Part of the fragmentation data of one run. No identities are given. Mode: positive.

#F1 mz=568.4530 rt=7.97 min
133.084: 10; 177.110: 8; 313.308: 10; 327.200: 14; 357.333: 7; 551.451: 100; 552.453: 26; 553.456: 5

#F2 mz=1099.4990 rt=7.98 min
105.031: 18; 111.041: 6; 177.089: 100; 178.093: 8; 179.094: 4; 201.109: 8; 255.157: 5; 377.193: 65; 378.197: 13; 577.301: 35; 578.305: 13; 705.347: 4; 777.406: 24; 778.408: 11; 779.407: 6; 905.450: 5; 977.512: 8

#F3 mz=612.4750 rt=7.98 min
111.114: 9; 127.146: 6; 128.076: 6; 133.084: 14; 134.084: 6; 158.963: 5; 177.111: 13; 179.129: 7; 183.205: 5; 203.163: 7; 221.137: 23; 223.146: 6; 223.166: 5; 250.147: 5; 265.167: 5; 269.280: 6; 283.166: 6; 301.277: 7; 313.309: 11; 321.664: 6; 333.186: 6; 337.105: 16; 357.338: 14; 371.221: 17; 372.239: 6; 474.337: 6; 507.431: 9; 540.359: 6; 551.449: 15; 572.257: 7; 591.010: 5; 595.478: 100; 596.481: 50; 597.378: 6; 597.482: 14; 609.391: 6

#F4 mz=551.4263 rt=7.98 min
105.032: 27; 111.114: 20; 115.965: 10; 117.088: 9; 127.146: 9; 133.084: 54; 134.086: 15; 155.178: 22; 161.116: 10; 169.190: 10; 170.194: 10; 177.090: 57; 177.111: 46; 178.092: 9; 178.114: 9; 221.139: 35; 222.136: 11; 225.253: 13; 239.147: 16; 269.279: 28; 296.055: 10; 313.307: 55; 314.310: 15; 327.198: 100; 328.205: 19; 328.683: 9; 329.188: 11; 357.335: 24; 377.195: 16; 378.191: 10; 401.207: 14; 428.243: 11; 463.402: 13; 471.366: 11; 507.417: 17; 535.007: 10

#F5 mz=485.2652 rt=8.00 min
105.031: 90; 107.087: 42; 108.084: 48; 109.062: 40; 121.102: 42; 123.046: 40; 141.112: 81; 142.940: 52; 151.080: 65; 171.108: 46; 177.090: 46; 178.092: 100; 179.096: 44; 180.102: 44; 184.891: 46; 188.141: 46; 201.148: 42; 229.134: 40; 239.149: 88; 240.146: 40; 241.154: 46; 252.182: 48; 273.115: 44; 273.191: 48; 276.817: 44; 281.144: 44; 288.719: 40; 328.323: 40; 343.282: 46; 348.161: 52; 357.219: 48; 372.205: 48; 402.796: 52; 466.369: 44; 467.408: 48; 482.290: 54

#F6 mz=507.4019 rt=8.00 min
89.060: 5; 90.065: 6; 97.095: 5; 105.069: 6; 111.116: 14; 117.089: 10; 127.145: 11; 133.084: 71; 134.089: 7; 139.146: 8; 144.074: 6; 149.128: 5; 153.083: 6; 155.179: 17; 161.129: 5; 177.111: 51; 178.111: 12; 183.210: 5; 195.120: 10; 221.135: 18; 225.256: 30; 239.149: 16; 265.164: 7; 269.282: 21; 270.289: 6; 283.174: 100; 313.308: 46; 314.309: 10; 357.336: 37; 375.341: 8; 419.364: 9; 463.396: 20; 464.398: 9; 469.379: 7; 498.389: 5; 505.361: 7

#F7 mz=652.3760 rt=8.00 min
97.068: 4; 101.057: 7; 102.060: 4; 105.033: 14; 106.036: 5; 111.042: 16; 121.097: 4; 123.043: 10; 123.114: 4; 129.056: 8; 130.057: 5; 177.090: 100; 178.094: 15; 178.144: 4; 183.099: 6; 201.113: 11; 280.108: 5; 300.078: 5; 313.236: 86; 315.231: 5; 331.255: 4; 337.106: 38; 338.109: 13; 339.101: 7; 347.179: 5; 377.197: 62; 378.200: 15; 441.280: 10; 443.217: 5; 513.339: 12; 514.342: 11; 515.331: 4; 568.265: 5; 635.379: 16; 636.385: 7; 649.399: 6

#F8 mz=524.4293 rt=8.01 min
133.084: 11; 177.111: 7; 283.173: 13; 313.308: 7; 507.424: 100; 508.427: 21

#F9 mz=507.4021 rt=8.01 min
90.016: 11; 111.114: 13; 117.087: 12; 120.075: 10; 121.101: 12; 127.148: 10; 132.952: 11; 133.084: 100; 141.162: 18; 151.094: 11; 155.178: 10; 177.112: 50; 178.090: 15; 178.112: 11; 179.105: 12; 183.205: 12; 184.891: 14; 195.124: 12; 217.190: 11; 221.133: 52; 239.144: 30; 267.151: 13; 283.173: 53; 284.180: 20; 313.309: 21; 317.948: 10; 358.331: 12; 405.369: 11; 463.400: 67; 464.396: 16; 467.348: 17; 475.318: 11; 491.057: 11; 504.819: 13; 505.301: 11; 505.340: 25

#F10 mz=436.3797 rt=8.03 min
133.084: 11; 177.110: 5; 195.121: 28; 313.308: 4; 419.371: 100; 420.374: 21

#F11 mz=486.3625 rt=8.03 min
485.286: 17; 485.379: 100; 486.287: 7; 486.383: 34

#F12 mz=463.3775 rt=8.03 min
105.032: 24; 111.043: 6; 127.151: 4; 129.052: 10; 133.084: 29; 134.090: 6; 141.162: 5; 151.094: 8; 155.178: 5; 177.089: 100; 178.090: 22; 195.120: 11; 221.140: 9; 239.146: 61; 240.152: 9; 269.205: 4; 269.279: 7; 313.303: 6; 314.312: 5; 341.268: 13; 342.267: 6; 357.327: 11; 419.371: 22; 420.375: 5

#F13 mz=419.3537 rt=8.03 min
107.069: 8; 111.113: 4; 117.089: 4; 133.084: 53; 134.088: 6; 151.097: 6; 169.196: 5; 170.196: 5; 177.111: 21; 195.122: 100; 196.123: 7; 225.253: 6; 269.281: 6; 313.309: 8

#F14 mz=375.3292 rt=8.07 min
89.057: 5; 107.069: 13; 120.964: 5; 122.097: 5; 133.084: 40; 134.087: 7; 141.161: 7; 151.094: 100; 152.099: 15; 170.199: 4; 187.038: 4; 220.053: 4; 373.286: 4

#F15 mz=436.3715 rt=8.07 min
97.063: 6; 107.069: 5; 109.101: 5; 111.116: 5; 117.092: 5; 133.084: 17; 141.160: 5; 151.095: 5; 153.031: 5; 175.147: 5; 177.109: 12; 180.999: 5; 183.202: 5; 195.120: 33; 196.126: 10; 198.134: 4; 225.259: 5; 294.203: 4; 326.287: 4; 329.159: 4; 353.303: 10; 357.341: 8; 368.794: 4; 375.340: 4; 390.249: 5; 393.773: 6; 397.339: 4; 414.276: 5; 416.220: 6; 419.064: 5; 419.370: 100; 419.439: 4; 420.372: 20

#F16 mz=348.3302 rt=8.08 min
107.069: 100; 108.074: 5; 111.113: 4; 113.131: 5; 127.145: 8; 139.143: 5; 155.180: 5; 169.193: 6; 183.210: 5; 225.257: 4; 331.318: 62; 332.320: 14

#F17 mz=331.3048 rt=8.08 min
89.056: 5; 97.988: 6; 105.031: 11; 106.033: 7; 106.866: 5; 107.069: 100; 108.071: 5; 113.130: 8; 117.090: 7; 127.149: 5; 149.058: 100; 150.063: 14; 155.175: 9; 181.082: 5; 183.218: 6; 273.250: 6; 329.012: 6

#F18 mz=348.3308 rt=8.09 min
89.058: 6; 95.084: 5; 97.097: 6; 103.073: 6; 107.068: 100; 108.073: 18; 125.128: 5; 128.150: 7; 139.150: 6; 141.164: 7; 151.091: 7; 155.177: 6; 163.075: 6; 169.194: 5; 212.133: 8; 217.154: 7; 228.872: 5; 242.165: 6; 278.026: 5; 306.277: 5; 331.319: 67; 331.396: 6; 332.324: 20; 333.328: 8; 343.101: 5

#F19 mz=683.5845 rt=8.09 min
95.084: 6; 123.118: 6; 164.998: 6; 174.968: 7; 211.100: 9; 212.121: 6; 261.109: 6; 279.187: 7; 280.275: 5; 283.218: 5; 295.198: 7; 301.194: 6; 305.189: 5; 310.152: 9; 332.320: 6; 335.171: 5; 337.101: 32; 337.223: 6; 338.106: 21; 353.075: 9; 353.300: 100; 354.301: 42; 365.128: 14; 366.137: 17; 367.137: 7; 368.279: 6; 369.265: 6; 387.204: 6; 429.079: 5; 445.337: 7; 492.380: 6; 625.526: 6; 649.510: 6; 679.427: 8; 680.461: 7; 681.922: 6

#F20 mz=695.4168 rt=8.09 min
107.047: 4; 149.058: 5; 162.975: 5; 177.084: 4; 207.064: 4; 209.129: 4; 227.137: 4; 232.196: 4; 243.100: 4; 261.109: 6; 273.167: 5; 313.269: 5; 321.097: 4; 328.756: 5; 337.102: 10; 353.300: 9; 354.307: 5; 355.076: 5; 359.206: 5; 365.135: 100; 366.137: 29; 367.142: 4; 379.247: 7; 399.250: 5; 400.270: 6; 401.289: 5; 439.274: 5; 459.230: 5; 459.319: 11; 485.311: 5; 603.448: 5; 679.432: 5; 680.552: 5; 692.601: 6; 693.473: 7; 695.414: 7

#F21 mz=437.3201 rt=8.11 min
89.060: 60; 105.073: 54; 107.084: 47; 117.064: 51; 120.086: 67; 122.110: 65; 129.081: 60; 131.083: 49; 133.083: 42; 142.119: 47; 147.115: 44; 155.007: 44; 157.091: 44; 159.112: 49; 161.118: 49; 171.116: 58; 173.137: 54; 185.102: 47; 187.111: 47; 193.098: 93; 195.118: 100; 201.162: 58; 213.121: 58; 269.147: 44; 281.186: 49; 295.207: 47; 303.213: 44; 309.179: 58; 313.223: 44; 325.261: 44; 353.299: 47; 376.304: 49; 391.340: 49; 409.322: 54; 419.366: 86; 435.326: 35

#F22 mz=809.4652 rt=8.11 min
105.036: 55; 123.092: 43; 147.069: 64; 177.088: 100; 203.175: 50; 245.131: 50; 250.892: 52; 291.132: 45; 315.225: 45; 337.107: 45; 341.262: 43; 343.263: 43; 355.271: 43; 360.077: 50; 365.138: 77; 371.261: 48; 383.376: 50; 433.340: 45; 437.330: 52; 451.339: 43; 465.360: 50; 468.380: 52; 469.290: 48; 470.254: 50; 477.790: 59; 485.281: 43; 502.356: 43; 506.392: 57; 507.270: 43; 537.299: 70; 574.405: 48; 577.373: 57; 683.378: 57; 723.420: 52; 723.433: 55; 805.444: 59

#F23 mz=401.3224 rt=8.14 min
95.092: 19; 107.086: 37; 121.065: 18; 121.101: 19; 123.081: 18; 143.108: 24; 145.101: 18; 147.117: 20; 159.116: 20; 165.158: 21; 179.137: 24; 189.132: 21; 199.081: 22; 200.156: 20; 217.151: 19; 223.163: 27; 229.206: 21; 247.230: 19; 255.177: 18; 261.106: 19; 273.226: 18; 291.266: 91; 292.267: 36; 299.169: 18; 315.252: 22; 325.292: 24; 331.222: 23; 363.840: 18; 365.320: 26; 383.324: 47; 399.249: 100

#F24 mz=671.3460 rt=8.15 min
97.079: 46; 105.033: 75; 105.065: 33; 109.105: 37; 111.076: 39; 133.089: 47; 137.097: 40; 147.115: 39; 149.055: 54; 173.093: 37; 177.089: 100; 187.108: 33; 255.193: 35; 283.268: 35; 307.158: 39; 308.141: 33; 315.196: 40; 337.106: 42; 340.227: 40; 343.156: 33; 377.226: 42; 383.198: 23; 401.207: 42; 408.296: 42; 410.158: 35; 427.371: 51; 429.091: 46; 484.365: 30; 494.397: 35; 502.110: 35; 520.424: 33; 529.347: 35; 621.445: 42; 653.386: 35; 657.482: 37; 668.527: 35

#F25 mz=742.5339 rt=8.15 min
115.111: 9; 133.083: 14; 168.104: 7; 173.151: 6; 185.080: 7; 231.195: 8; 232.232: 8; 233.172: 7; 251.186: 7; 269.711: 7; 291.216: 7; 311.289: 33; 312.302: 7; 313.274: 6; 321.058: 7; 333.259: 7; 337.102: 7; 338.105: 10; 339.111: 9; 341.118: 7; 343.233: 6; 349.256: 6; 365.134: 100; 365.241: 6; 366.140: 13; 370.331: 6; 386.306: 7; 401.330: 10; 413.349: 6; 423.823: 6; 445.223: 6; 504.367: 6; 688.406: 7; 735.528: 7; 739.501: 9; 740.531: 9

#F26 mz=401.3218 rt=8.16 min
95.088: 67; 105.069: 30; 107.086: 39; 119.082: 46; 121.100: 58; 133.086: 31; 135.115: 46; 141.068: 39; 142.078: 31; 147.118: 36; 149.138: 33; 151.092: 31; 157.100: 37; 163.071: 58; 175.112: 72; 175.150: 33; 185.131: 49; 199.075: 31; 201.106: 34; 207.210: 33; 219.207: 37; 221.134: 37; 221.225: 37; 223.157: 33; 225.256: 33; 227.173: 30; 269.219: 31; 287.123: 34; 291.269: 58; 323.864: 33; 366.313: 33; 367.726: 31; 382.426: 31; 388.226: 33; 399.245: 100; 399.361: 63

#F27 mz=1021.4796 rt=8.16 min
105.033: 13; 111.051: 9; 129.054: 13; 139.110: 11; 177.089: 41; 178.097: 14; 201.109: 27; 216.089: 8; 255.158: 38; 273.166: 11; 377.193: 11; 401.213: 12; 423.200: 14; 441.216: 11; 495.251: 9; 545.230: 21; 546.240: 9; 599.280: 10; 646.374: 11; 677.341: 23; 699.397: 9; 727.322: 12; 728.326: 12; 777.409: 9; 799.386: 100; 800.392: 41; 801.395: 19; 817.394: 33; 818.409: 22; 881.374: 9; 882.376: 17; 899.481: 10; 1000.541: 13; 1001.558: 11; 1017.557: 16; 1017.605: 11

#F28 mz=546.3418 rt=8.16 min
105.069: 6; 121.066: 7; 124.995: 6; 133.062: 7; 133.085: 8; 165.995: 8; 177.094: 6; 185.118: 6; 190.129: 6; 201.111: 6; 211.129: 7; 211.239: 7; 239.147: 10; 249.144: 6; 253.146: 7; 261.106: 6; 273.158: 7; 281.140: 11; 282.145: 7; 284.206: 6; 293.236: 6; 302.254: 7; 342.324: 6; 345.307: 7; 356.291: 6; 366.203: 6; 369.318: 8; 371.211: 6; 436.831: 9; 449.380: 100; 450.387: 20; 451.395: 6; 466.405: 22; 467.407: 17; 489.371: 6; 513.396: 6

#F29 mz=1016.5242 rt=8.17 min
105.034: 31; 111.043: 33; 123.041: 24; 129.054: 20; 139.113: 21; 177.088: 100; 178.092: 21; 183.100: 68; 190.123: 24; 200.033: 19; 201.110: 44; 223.093: 19; 248.079: 19; 255.156: 38; 273.174: 25; 377.198: 31; 401.213: 28; 407.381: 20; 413.390: 20; 423.193: 32; 501.331: 20; 545.244: 23; 573.298: 20; 577.294: 26; 727.329: 21; 777.402: 74; 778.414: 89; 779.391: 23; 779.423: 36; 799.385: 81; 805.437: 20; 817.394: 55; 818.385: 28; 968.331: 19; 999.549: 68; 1000.548: 59

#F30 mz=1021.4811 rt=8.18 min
105.031: 32; 111.043: 16; 177.091: 55; 183.099: 27; 245.125: 17; 255.155: 28; 295.224: 26; 305.073: 16; 338.110: 19; 378.189: 20; 379.201: 16; 397.229: 16; 477.239: 18; 505.355: 20; 545.228: 25; 561.378: 21; 573.289: 18; 599.287: 28; 600.295: 16; 677.358: 26; 678.354: 21; 695.361: 23; 759.333: 18; 777.410: 25; 778.399: 44; 779.419: 21; 799.383: 100; 800.393: 47; 801.385: 19; 817.404: 40; 818.395: 21; 819.407: 17; 881.382: 23; 1000.550: 25; 1001.565: 20; 1017.572: 20

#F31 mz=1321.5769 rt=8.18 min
105.031: 15; 111.044: 18; 169.099: 15; 177.088: 93; 178.095: 15; 179.098: 14; 201.110: 17; 222.137: 10; 255.157: 33; 293.137: 17; 309.137: 11; 335.215: 11; 377.196: 54; 378.199: 28; 379.202: 13; 401.217: 18; 545.231: 19; 573.308: 19; 577.308: 11; 578.294: 15; 599.288: 21; 628.683: 11; 745.333: 50; 746.346: 20; 799.383: 20; 800.390: 26; 945.445: 28; 946.450: 26; 999.494: 30; 1000.503: 26; 1199.610: 27; 1316.685: 32; 1317.684: 56; 1318.684: 100; 1318.855: 13; 1319.704: 16

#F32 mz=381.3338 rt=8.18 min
97.101: 48; 105.069: 84; 107.081: 28; 109.106: 37; 115.053: 29; 117.068: 25; 125.132: 27; 127.146: 35; 133.100: 48; 134.098: 32; 141.163: 67; 142.078: 28; 143.086: 44; 145.101: 100; 146.105: 28; 147.119: 29; 151.094: 28; 151.143: 29; 157.100: 28; 159.116: 43; 171.121: 29; 174.138: 35; 184.124: 29; 199.148: 31; 215.183: 31; 227.183: 31; 228.178: 29; 233.224: 40; 241.195: 28; 245.127: 32; 247.241: 28; 261.259: 44; 301.284: 29; 313.269: 28; 337.347: 32; 338.108: 35

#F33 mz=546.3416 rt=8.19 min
109.062: 7; 133.091: 8; 141.113: 8; 155.144: 9; 169.101: 8; 196.116: 8; 199.114: 9; 229.134: 7; 255.225: 7; 265.131: 9; 291.072: 9; 293.215: 8; 299.138: 9; 299.296: 8; 309.270: 16; 310.290: 8; 325.175: 10; 329.849: 8; 337.102: 12; 343.313: 9; 361.259: 9; 401.213: 8; 448.342: 8; 449.383: 100; 449.479: 8; 450.388: 23; 451.377: 8; 466.410: 33; 467.189: 8; 467.406: 20; 468.413: 9; 475.416: 7; 506.249: 8; 507.283: 8; 511.382: 12; 543.393: 10

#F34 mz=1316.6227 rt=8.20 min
105.033: 14; 111.043: 8; 123.043: 6; 129.052: 7; 177.089: 97; 178.092: 11; 183.099: 20; 201.110: 32; 255.156: 17; 256.161: 7; 311.149: 5; 377.194: 100; 378.197: 29; 379.197: 7; 383.205: 11; 401.215: 11; 402.218: 5; 455.263: 8; 511.250: 5; 577.299: 14; 599.279: 7; 745.337: 10; 777.399: 8; 799.402: 8; 800.387: 5; 945.435: 9; 1199.596: 4

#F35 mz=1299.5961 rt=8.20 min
105.032: 17; 111.044: 8; 129.055: 9; 157.061: 5; 177.089: 100; 178.092: 10; 183.097: 8; 184.100: 6; 201.111: 12; 202.113: 8; 255.157: 17; 273.170: 6; 377.193: 97; 378.195: 25; 383.205: 11; 455.264: 6; 456.267: 5; 511.251: 9; 573.297: 6; 577.298: 41; 578.303: 19; 583.315: 8; 635.450: 5; 724.342: 5; 777.400: 36; 778.407: 9; 779.391: 5; 923.460: 6; 924.465: 5; 977.504: 29; 978.509: 19; 979.513: 5; 1105.546: 5; 1123.572: 10; 1124.562: 8; 1178.625: 7

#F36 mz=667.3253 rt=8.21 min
105.032: 22; 111.046: 15; 135.115: 11; 177.090: 100; 178.094: 17; 201.110: 34; 211.101: 14; 228.127: 12; 255.154: 19; 261.099: 14; 265.263: 12; 267.151: 11; 270.188: 13; 305.137: 12; 323.154: 13; 327.251: 38; 328.690: 12; 337.102: 11; 353.295: 11; 365.135: 28; 366.141: 19; 377.196: 30; 378.192: 13; 400.194: 12; 401.214: 18; 407.300: 11; 455.335: 13; 497.760: 18; 500.250: 16; 541.395: 11; 649.392: 13; 652.441: 13; 659.339: 15; 661.839: 12; 663.485: 14; 665.484: 19

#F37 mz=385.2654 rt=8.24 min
111.045: 31; 119.084: 23; 143.073: 25; 179.185: 30; 245.125: 100; 246.128: 30; 263.092: 29; 319.073: 26; 323.953: 25; 337.329: 24; 340.264: 26; 351.303: 26; 353.297: 19; 365.340: 24; 383.322: 27; 383.426: 25

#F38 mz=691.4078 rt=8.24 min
97.099: 10; 105.073: 10; 107.084: 18; 109.101: 10; 125.096: 18; 171.104: 15; 172.102: 12; 211.099: 10; 212.089: 12; 227.127: 100; 228.128: 19; 242.161: 12; 267.142: 10; 275.159: 11; 285.197: 11; 302.168: 10; 361.973: 11; 364.295: 18; 365.144: 16; 366.132: 39; 394.302: 10; 397.221: 79; 398.223: 16; 399.236: 13; 415.230: 99; 416.232: 21; 427.285: 12; 439.345: 12; 483.363: 34; 484.371: 20; 485.367: 15; 653.459: 83; 654.473: 27; 655.475: 19; 689.459: 14; 689.500: 21

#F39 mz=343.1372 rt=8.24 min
105.033: 56; 163.074: 100; 164.075: 17; 165.089: 9; 172.171: 9; 301.139: 10; 341.089: 11; 341.263: 8; 341.394: 5

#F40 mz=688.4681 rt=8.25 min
97.098: 5; 125.096: 11; 135.081: 5; 171.099: 5; 227.126: 73; 228.130: 11; 230.140: 4; 233.169: 4; 245.137: 5; 261.115: 7; 322.119: 4; 325.198: 5; 365.131: 8; 397.219: 81; 398.225: 20; 415.230: 100; 416.235: 23; 417.242: 6; 483.367: 49; 484.366: 22; 501.367: 5; 534.420: 6; 652.487: 4; 653.461: 52; 654.466: 31; 655.468: 8; 671.469: 10; 672.466: 4; 685.329: 5; 685.394: 6; 686.387: 11; 686.498: 5

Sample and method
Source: Homo sapiens
Instrument: maXis
This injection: material: skin swab
Data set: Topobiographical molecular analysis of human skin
